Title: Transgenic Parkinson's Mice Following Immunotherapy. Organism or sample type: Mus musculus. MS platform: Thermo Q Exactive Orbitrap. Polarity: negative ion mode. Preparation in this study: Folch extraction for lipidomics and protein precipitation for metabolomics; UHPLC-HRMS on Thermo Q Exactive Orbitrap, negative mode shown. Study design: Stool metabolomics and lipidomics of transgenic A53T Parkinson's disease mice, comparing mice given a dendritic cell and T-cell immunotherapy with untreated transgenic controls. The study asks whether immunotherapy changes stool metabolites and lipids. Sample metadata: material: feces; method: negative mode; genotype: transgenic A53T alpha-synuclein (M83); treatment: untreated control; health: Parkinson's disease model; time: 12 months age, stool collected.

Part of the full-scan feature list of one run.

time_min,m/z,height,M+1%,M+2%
1.07,874.242,1.8e4,-,-
1.07,426.923,1.7e4,-,-
1.07,226.990,1.4e4,-,-
1.07,351.826,1.4e4,-,-
1.07,392.896,4.9e4,-,-
1.07,536.860,4.2e4,-,-
1.07,279.818,3.6e4,-,-
1.07,425.991,2.1e4,-,-
1.07,212.878,1.9e4,-,-
1.07,594.837,1.7e4,-,-
1.08,641.853,3.0e4,-,-
1.08,384.861,1.9e4,-,-
1.08,340.204,1.5e4,-,-
1.08,605.888,1.4e4,-,-
1.08,1081.729,1.3e4,-,-
1.09,659.827,2.7e4,-,-
1.09,573.868,1.7e4,-,-
1.09,459.845,3.9e4,-,-
1.09,590.919,3.2e4,-,-
1.09,664.847,1.3e4,-,-
1.10,421.297,5.8e4,30,-
1.10,454.847,5.0e4,-,-
1.10,338.904,1.3e4,-,-
1.11,779.826,5.9e4,-,-
1.11,375.291,3.1e4,-,-
1.11,615.857,2.5e4,-,-
1.11,520.870,2.4e4,-,-
1.11,684.846,2.1e4,-,-
1.11,664.820,2.0e4,-,-
1.12,479.881,1.9e4,-,-
1.12,248.939,1.7e4,-,-
1.13,511.900,2.8e4,-,-
1.13,813.805,2.6e4,-,-
1.13,300.903,1.6e4,-,-
1.13,650.926,1.4e4,-,-
1.14,471.850,1.3e4,-,-
1.14,469.853,3.3e4,-,-
1.14,847.814,2.6e4,-,-
1.14,212.897,2.3e4,-,-
1.14,491.264,2.0e4,-,-
